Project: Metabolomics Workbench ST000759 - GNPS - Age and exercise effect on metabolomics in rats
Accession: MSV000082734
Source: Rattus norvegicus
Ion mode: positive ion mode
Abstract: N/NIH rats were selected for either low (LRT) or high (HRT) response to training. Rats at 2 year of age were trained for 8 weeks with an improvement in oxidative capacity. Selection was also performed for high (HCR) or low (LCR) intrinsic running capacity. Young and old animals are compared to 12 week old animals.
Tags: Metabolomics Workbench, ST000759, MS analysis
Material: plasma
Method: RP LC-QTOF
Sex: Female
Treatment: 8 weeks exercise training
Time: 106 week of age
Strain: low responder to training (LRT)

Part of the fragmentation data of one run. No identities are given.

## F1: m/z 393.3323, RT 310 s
<mz_array>57.071 71.086 72.092 88.112 113.131 114.138 121.029 149.022 150.026 151.027 167.031 168.036 169.040 263.162 279.157 280.166 281.164 393.333</mz_array>
<intensity_array>2 4 3 2 5 3 3 100 92 53 11 12 7 2 5 8 12 46</intensity_array>

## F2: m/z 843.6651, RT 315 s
<mz_array>184.074 185.075 277.217 444.232 447.258 453.323 503.296 515.359 559.384 663.440 664.458 723.540 739.507 783.550 784.460 825.580 826.638 843.665</mz_array>
<intensity_array>34 6 3 3 6 4 20 2 85 5 3 11 41 18 7 24 49 100</intensity_array>

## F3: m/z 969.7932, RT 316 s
<mz_array>117.091 175.133 233.174 291.217 349.261 407.297 465.342 657.479 952.768 969.795</mz_array>
<intensity_array>2 4 4 3 2 2 2 84 26 100</intensity_array>

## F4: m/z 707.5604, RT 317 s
<mz_array>59.064 184.073 219.172 220.177 372.350 494.494 500.489 518.492 524.502 633.375 634.327 647.245 648.495 690.408 707.568</mz_array>
<intensity_array>1 1 1 1 1 2 1 2 12 1 1 1 19 1 100</intensity_array>

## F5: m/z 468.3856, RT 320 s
<mz_array>57.072 88.114 89.061 102.129 133.085 177.111 221.136 265.166 283.176 381.212 409.315 451.341 451.368 451.415 468.389</mz_array>
<intensity_array>1 2 4 2 9 5 2 3 45 1 2 1 22 2 100</intensity_array>

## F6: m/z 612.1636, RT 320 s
<mz_array>191.001 207.031 223.061 265.016 267.000 281.050 297.082 299.051 299.065 355.071 371.103 373.075 415.032 487.063 595.120 595.141 595.362 612.162</mz_array>
<intensity_array>4 21 29 3 7 88 66 3 10 89 4 12 4 5 4 22 5 100</intensity_array>

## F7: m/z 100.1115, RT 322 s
<mz_array>53.041 55.057 58.070 83.087 100.114</mz_array>
<intensity_array>5 100 4 94 95</intensity_array>

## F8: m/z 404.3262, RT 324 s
<mz_array>88.114 102.122 321.162 369.264 369.300 387.176 387.217 387.273 387.287 387.310 387.338 404.332</mz_array>
<intensity_array>8 7 3 25 8 33 11 6 3 3 3 100</intensity_array>

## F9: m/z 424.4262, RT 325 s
<mz_array>59.063 88.111 89.061 100.118 133.085 149.023 177.111 239.146 325.293 337.189 355.252 364.255 364.753 407.335 407.395 424.425</mz_array>
<intensity_array>44 2 11 5 20 2 5 100 11 6 2 13 3 54 3 55</intensity_array>

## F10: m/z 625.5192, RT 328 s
<mz_array>119.086 131.089 159.116 201.163 338.270 339.292 341.309 437.208 469.362 469.384 547.269 549.517 565.339 572.310 590.468 590.495 608.442 625.521</mz_array>
<intensity_array>1 1 1 1 1 2 8 1 2 1 2 2 1 1 2 4 1 100</intensity_array>

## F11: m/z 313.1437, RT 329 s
<mz_array>65.039 88.118 91.055 149.023 205.086 205.099 212.137 239.077 253.214 296.200 313.142</mz_array>
<intensity_array>3 6 91 100 27 4 4 5 3 5 53</intensity_array>

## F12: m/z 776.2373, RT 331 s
<mz_array>207.032 223.062 266.999 281.051 297.080 341.018 355.070 371.100 389.116 415.040 429.089 445.120 503.106 519.133 593.452 717.447 741.195 776.230</mz_array>
<intensity_array>2 5 6 15 5 11 34 38 2 3 18 21 13 3 13 13 14 100</intensity_array>

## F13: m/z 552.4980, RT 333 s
<mz_array>102.128 204.158 281.046 327.086 355.070 383.143 384.146 387.785 396.300 439.195 440.201 440.220 445.126 451.393 496.280 535.436 543.946 552.500</mz_array>
<intensity_array>91 22 17 35 34 15 20 87 69 24 40 22 22 16 34 24 51 100</intensity_array>

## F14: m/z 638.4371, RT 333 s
<mz_array>88.113 223.051 279.116 335.182 453.122 509.187 565.255 621.313 638.435</mz_array>
<intensity_array>5 2 3 4 6 19 16 100 23</intensity_array>

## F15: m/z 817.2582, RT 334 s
<mz_array>179.106 184.073 219.175 308.118 318.186 470.231 490.294 576.268 582.355 632.342 688.407 730.544 744.453 744.472 754.520 758.456 800.525 817.264</mz_array>
<intensity_array>16 14 29 3 3 8 3 4 7 5 7 100 4 3 4 3 34 26</intensity_array>

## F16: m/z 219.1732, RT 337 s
<mz_array>54.991 98.976 105.069 119.090 121.103 128.058 133.100 135.122 147.085 158.995 159.034 161.101 161.131 173.095 187.114 203.144 219.175</mz_array>
<intensity_array>3 58 2 2 2 2 3 1 2 7 24 2 2 1 3 22 100</intensity_array>

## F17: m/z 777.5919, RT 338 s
<mz_array>184.074 219.173 285.238 413.189 451.298 572.491 592.365 593.452 594.457 619.455 693.457 717.444 718.453 718.498 719.538 752.519 759.556 777.587</mz_array>
<intensity_array>22 2 1 1 1 1 3 2 16 2 1 1 18 3 1 12 1 100</intensity_array>

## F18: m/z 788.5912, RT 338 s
<mz_array>184.073 730.539 788.584</mz_array>
<intensity_array>15 100 46</intensity_array>

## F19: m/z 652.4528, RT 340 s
<mz_array>83.085 102.128 184.068 337.280 341.298 594.482 599.470 599.501 617.497 617.511 617.532 635.354 635.541 652.450</mz_array>
<intensity_array>1 28 1 5 2 3 2 4 2 7 6 19 3 100</intensity_array>

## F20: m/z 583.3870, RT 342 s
<mz_array>163.111 203.143 219.175 237.080 238.080 534.167 583.387</mz_array>
<intensity_array>2 4 100 15 6 7 71</intensity_array>

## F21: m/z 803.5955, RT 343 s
<mz_array>203.143 219.175 220.178 221.181 413.267 620.473 730.465 744.466 786.533</mz_array>
<intensity_array>2 100 82 23 4 10 5 11 35</intensity_array>

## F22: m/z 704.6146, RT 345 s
<mz_array>125.000 184.073 185.076 686.569 702.333</mz_array>
<intensity_array>3 100 28 7 3</intensity_array>

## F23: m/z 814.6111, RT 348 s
<mz_array>184.073 631.473 755.467 756.557 780.557 814.604</mz_array>
<intensity_array>14 3 3 100 2 20</intensity_array>

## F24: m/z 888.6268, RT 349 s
<mz_array>184.073 341.306 342.309 627.536 628.540 830.573</mz_array>
<intensity_array>9 4 4 12 73 100</intensity_array>

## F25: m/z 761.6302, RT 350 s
<mz_array>184.073 703.577</mz_array>
<intensity_array>26 100</intensity_array>

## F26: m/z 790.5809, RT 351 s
<mz_array>184.073 185.078 369.352 607.472 649.512 703.577 731.466 732.554 743.468 756.557 757.559 778.539 779.544 780.559 781.560 782.566 783.573</mz_array>
<intensity_array>100 4 5 30 11 82 28 5 3 26 18 19 3 44 64 60 41</intensity_array>

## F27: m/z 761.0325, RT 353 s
<mz_array>184.074 186.073 186.082 478.338 502.496 520.495 520.516 524.297 524.306 524.319 597.481 632.915 682.451 686.259 703.566 731.521 740.541 761.040</mz_array>
<intensity_array>11 1 1 2 1 2 2 1 2 1 1 2 2 2 4 3 1 100</intensity_array>

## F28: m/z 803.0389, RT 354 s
<mz_array>184.074 619.471 620.471 743.466 744.467 744.556 780.555 781.561 782.569 783.576 803.045</mz_array>
<intensity_array>28 16 4 11 4 11 8 12 100 2 11</intensity_array>

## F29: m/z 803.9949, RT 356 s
<mz_array>146.982 184.073 413.272 595.473 599.493 619.462 620.471 620.499 621.490 743.474 744.463 745.471 745.501 745.557 778.554 782.572 783.575 784.572</mz_array>
<intensity_array>9 85 30 7 10 8 39 8 53 8 43 36 18 92 7 98 100 48</intensity_array>

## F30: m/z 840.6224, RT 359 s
<mz_array>184.074 781.486 782.572</mz_array>
<intensity_array>19 2 100</intensity_array>

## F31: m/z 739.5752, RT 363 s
<mz_array>59.063 550.484 556.505 598.493 680.498 739.567</mz_array>
<intensity_array>2 1 12 1 19 100</intensity_array>

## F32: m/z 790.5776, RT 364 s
<mz_array>184.073 369.352 404.386 732.557 790.586</mz_array>
<intensity_array>17 11 4 100 64</intensity_array>

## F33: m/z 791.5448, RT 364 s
<mz_array>184.073 185.075 369.354 370.352 404.395 405.389 732.554 733.557 754.538 758.569 759.577 769.479</mz_array>
<intensity_array>18 2 4 5 3 3 9 100 12 3 2 3</intensity_array>

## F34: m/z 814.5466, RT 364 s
<mz_array>184.073 283.262 476.316 478.337 479.337 497.267 550.337 551.324 629.547 629.570 631.513 673.528 686.420 755.488 755.523 756.555 804.531 806.571</mz_array>
<intensity_array>71 3 6 5 7 3 3 3 16 5 15 9 7 8 9 63 4 100</intensity_array>

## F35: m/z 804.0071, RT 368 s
<mz_array>184.073 185.076 621.485 745.475 758.567 782.570 783.574 784.573</mz_array>
<intensity_array>49 5 9 9 17 77 100 47</intensity_array>

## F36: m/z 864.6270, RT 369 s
<mz_array>184.073 806.571 864.625</mz_array>
<intensity_array>10 100 22</intensity_array>

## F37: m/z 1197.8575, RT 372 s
<mz_array>184.072 758.576 780.555 781.550 782.567 783.573 784.581 804.552 805.556 806.568 807.576 828.551 829.559 830.558 832.583 854.570 855.569 1197.846</mz_array>
<intensity_array>11 11 17 10 64 39 7 42 31 50 28 8 10 11 19 22 9 100</intensity_array>

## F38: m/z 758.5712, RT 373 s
<mz_array>86.097 124.999 166.062 184.072 184.858 184.968 185.063 185.167 478.330 496.341 502.331 575.505 756.156 758.569</mz_array>
<intensity_array>2 4 1 32 3 1 4 3 1 3 1 1 9 100</intensity_array>

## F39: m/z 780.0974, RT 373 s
<mz_array>184.073 185.077 575.506 597.486 721.480 758.573 759.575 760.577</mz_array>
<intensity_array>45 4 3 10 14 63 100 52</intensity_array>

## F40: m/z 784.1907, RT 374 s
<mz_array>124.999 184.073 185.076 186.077 782.077</mz_array>
<intensity_array>4 100 24 7 2</intensity_array>

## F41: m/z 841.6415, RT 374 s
<mz_array>184.072 758.571 782.575 783.574 841.630</mz_array>
<intensity_array>16 100 4 36 9</intensity_array>

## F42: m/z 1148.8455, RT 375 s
<mz_array>184.073 597.486 721.483 722.475 722.496 758.572 759.572 780.551 781.557 1148.843</mz_array>
<intensity_array>9 3 8 4 3 98 39 100 49 68</intensity_array>

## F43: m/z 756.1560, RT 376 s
<mz_array>184.074 579.520 754.161</mz_array>
<intensity_array>100 2 5</intensity_array>

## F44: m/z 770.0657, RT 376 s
<mz_array>184.073 502.331 575.506 579.535 580.539 581.541 597.487 598.488 721.480 722.481 752.552 758.570 759.572 770.060</mz_array>
<intensity_array>21 3 2 11 100 11 9 6 11 8 6 67 66 20</intensity_array>

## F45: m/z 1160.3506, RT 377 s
<mz_array>184.074 621.488 721.482 722.481 745.481 758.569 759.581 780.552 781.557 782.569 804.550 1160.337</mz_array>
<intensity_array>7 3 13 4 3 59 5 100 28 36 43 83</intensity_array>

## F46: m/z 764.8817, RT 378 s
<mz_array>184.075 327.294 575.504 579.534 581.524 623.502 705.503</mz_array>
<intensity_array>2 2 3 100 2 17 2</intensity_array>

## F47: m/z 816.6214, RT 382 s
<mz_array>184.073 758.571 816.619</mz_array>
<intensity_array>13 100 26</intensity_array>

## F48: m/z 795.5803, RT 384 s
<mz_array>184.073 579.535 623.501 626.525 654.555 747.496 778.563 781.561 784.587 785.595 795.577</mz_array>
<intensity_array>13 100 5 4 4 6 16 2 41 2 70</intensity_array>

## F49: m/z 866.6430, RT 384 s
<mz_array>184.073 808.586 866.637</mz_array>
<intensity_array>10 100 30</intensity_array>

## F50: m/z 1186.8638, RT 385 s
<mz_array>184.073 746.574 758.570 759.581 780.552 781.561 782.566 784.592 785.589 804.557 805.549 806.568 807.572 808.580 809.593 830.570 831.569 1186.855</mz_array>
<intensity_array>7 4 15 7 22 13 10 31 18 6 4 43 24 25 11 20 10 100</intensity_array>

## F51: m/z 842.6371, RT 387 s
<mz_array>184.073 659.501 783.495 784.587 842.636</mz_array>
<intensity_array>11 4 6 100 17</intensity_array>

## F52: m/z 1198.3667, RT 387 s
<mz_array>184.073 758.573 771.492 780.556 781.556 782.567 784.592 796.592 804.549 806.574 807.560 807.599 808.582 820.583 830.571 831.555 832.579 1198.355</mz_array>
<intensity_array>4 14 3 16 8 9 13 5 7 27 4 4 36 5 33 8 3 100</intensity_array>

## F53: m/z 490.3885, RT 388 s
<mz_array>83.087 100.113 149.026 173.143 320.938 365.198 407.197 413.311 430.373 448.387 455.353 490.386</mz_array>
<intensity_array>4 59 2 1 2 2 1 2 5 11 3 100</intensity_array>

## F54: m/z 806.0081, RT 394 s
<mz_array>184.073 185.077 622.483 623.501 746.476 747.489 771.506 780.558 781.536 781.565 782.557 784.584 785.592 786.597 796.588 797.584 798.586 802.607</mz_array>
<intensity_array>89 5 9 10 15 15 4 22 5 4 4 100 54 32 22 39 15 6</intensity_array>

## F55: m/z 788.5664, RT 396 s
<mz_array>184.073 185.074 186.078 187.080 574.483 605.483 647.501 729.483 735.501 756.562 758.572 770.603 772.592 773.583 774.580 780.541 782.569 786.587</mz_array>
<intensity_array>100 23 19 8 6 14 18 60 5 6 5 5 24 12 7 10 25 14</intensity_array>

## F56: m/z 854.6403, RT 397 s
<mz_array>184.073 796.586 854.635</mz_array>
<intensity_array>10 100 28</intensity_array>

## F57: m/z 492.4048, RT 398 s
<mz_array>60.084 100.113 101.115 102.129 149.026 251.049 307.108 363.173 419.217 419.243 475.299 475.375 492.402</mz_array>
<intensity_array>3 3 3 100 5 8 13 36 3 14 55 6 46</intensity_array>

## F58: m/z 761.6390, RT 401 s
<mz_array>86.098 125.000 184.073 184.856 184.962 185.076 496.341 497.343 578.523 759.163</mz_array>
<intensity_array>4 10 100 3 5 40 3 4 2 17</intensity_array>

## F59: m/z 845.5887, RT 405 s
<mz_array>184.073 550.333 673.517 758.568 762.598 786.613 787.603 797.510 834.603 835.611 836.618 837.609 838.616 845.601</mz_array>
<intensity_array>17 2 13 6 4 2 24 16 100 6 3 4 3 42</intensity_array>

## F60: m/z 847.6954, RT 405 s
<mz_array>184.073 760.586 847.687</mz_array>
<intensity_array>13 100 5</intensity_array>
